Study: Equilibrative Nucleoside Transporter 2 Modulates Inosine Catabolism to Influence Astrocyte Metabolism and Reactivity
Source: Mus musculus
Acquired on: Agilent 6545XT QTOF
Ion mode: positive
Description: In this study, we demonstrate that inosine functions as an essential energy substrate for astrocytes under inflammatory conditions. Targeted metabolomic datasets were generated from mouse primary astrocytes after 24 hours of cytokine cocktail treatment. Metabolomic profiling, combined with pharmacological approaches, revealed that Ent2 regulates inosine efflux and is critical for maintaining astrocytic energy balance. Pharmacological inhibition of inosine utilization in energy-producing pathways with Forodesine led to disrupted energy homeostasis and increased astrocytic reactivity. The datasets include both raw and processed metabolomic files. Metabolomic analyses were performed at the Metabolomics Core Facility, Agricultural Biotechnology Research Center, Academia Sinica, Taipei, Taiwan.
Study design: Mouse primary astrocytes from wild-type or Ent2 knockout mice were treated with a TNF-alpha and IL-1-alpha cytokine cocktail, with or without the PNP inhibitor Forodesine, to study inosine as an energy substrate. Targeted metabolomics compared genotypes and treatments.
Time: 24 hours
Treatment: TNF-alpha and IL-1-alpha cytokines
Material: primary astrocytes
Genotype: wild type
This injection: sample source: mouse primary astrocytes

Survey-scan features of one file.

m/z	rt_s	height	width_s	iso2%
288.087	666	2.9e2	7	-
183.102	666	2.9e2	4	-
109.064	667	4.0e2	9	-
222.113	668	8.6e2	249	-
203.223	668	4.9e2	92	-
160.901	668	3.7e2	15	-
195.122	668	3.6e2	10	-
129.102	668	3.6e2	10	-
337.141	670	2.9e2	6	-
108.044	672	3.4e2	12	-
223.045	672	3.9e2	13	-
123.117	672	3.0e2	13	-
320.874	673	2.8e2	7	-
83.050	675	3.1e2	4	-
419.087	675	2.3e2	5	-
70.066	676	2.5e2	5	-
267.120	677	3.1e2	5	-
136.063	677	2.5e2	3	-
137.097	678	3.7e2	6	-
382.877	678	2.8e2	4	-
98.975	678	3.0e2	5	-
108.080	678	2.7e2	10	-
84.045	679	4.5e2	53	-
125.096	680	3.7e2	14	-
154.086	680	3.1e2	4	-
166.086	681	3.1e2	4	-
85.065	681	2.9e2	13	-
139.094	681	2.2e2	5	-
223.045	681	3.1e2	3	-
413.265	682	5.4e2	135	-
152.070	682	3.9e2	21	-
165.054	682	3.4e2	3	-
136.062	682	2.6e2	4	-
111.080	683	6.1e2	35	-
116.071	683	4.2e2	9	-
436.089	684	3.4e2	17	-
111.044	684	3.2e2	3	-
421.328	685	9.2e2	145	-
399.347	685	8.8e2	147	-
137.097	685	3.5e2	4	-
244.933	685	3.2e2	8	-
109.065	685	5.0e2	4	-
108.080	685	3.6e2	6	-
94.065	685	3.2e2	5	-
149.024	686	9.1e2	258	-
425.362	686	7.5e2	21	-
449.359	686	6.5e2	22	-
155.108	686	2.6e2	3	-
419.088	687	3.0e2	9	-
447.344	688	7.8e2	23	-
128.070	688	4.6e2	24	-
463.317	688	3.7e2	11	-
267.120	688	3.0e2	6	-
124.076	689	5.3e2	62	-
619.181	690	4.8e2	95	-
195.122	690	3.8e2	18	-
125.060	690	3.6e2	5	-
55.054	690	4.6e2	79	-
160.901	690	3.9e2	17	-
382.877	691	3.0e2	5	-
438.100	691	4.1e2	51	-
109.064	691	4.0e2	4	-
71.086	691	2.9e2	3	-
98.975	692	4.1e2	6	-
235.060	693	3.1e2	4	-
180.998	693	3.3e2	7	-
114.092	693	3.1e2	16	-
237.194	693	2.8e2	7	-
100.076	694	4.1e2	67	-
166.086	694	3.9e2	7	-
304.899	694	8.5e2	142	-
180.102	694	2.5e2	7	-
107.086	695	4.3e2	114	-
112.076	695	4.1e2	33	-
123.117	695	3.4e2	20	-
123.055	696	4.4e2	5	-
111.044	696	3.3e2	4	-
124.085	697	3.3e2	4	-
136.062	698	3.1e2	6	-
169.133	698	3.7e2	6	-
95.060	699	2.5e2	4	-
85.065	699	3.9e2	13	-
166.086	700	3.0e2	8	-
143.118	700	2.7e2	5	-
326.879	702	2.3e2	4	-
159.168	703	3.7e2	22	-
111.080	703	5.7e2	10	-
152.070	703	3.4e2	8	-
111.055	703	3.0e2	5	-
136.062	703	2.8e2	13	-
680.479	704	3.7e2	13	-
83.050	705	3.6e2	8	-
98.975	705	3.3e2	3	-
155.107	705	3.7e2	6	-
124.076	706	4.5e2	6	-
137.097	706	4.0e2	29	-
663.452	706	4.2e2	12	-
157.169	707	3.6e2	6	-
123.055	707	3.2e2	8	-
98.975	709	3.0e2	10	-
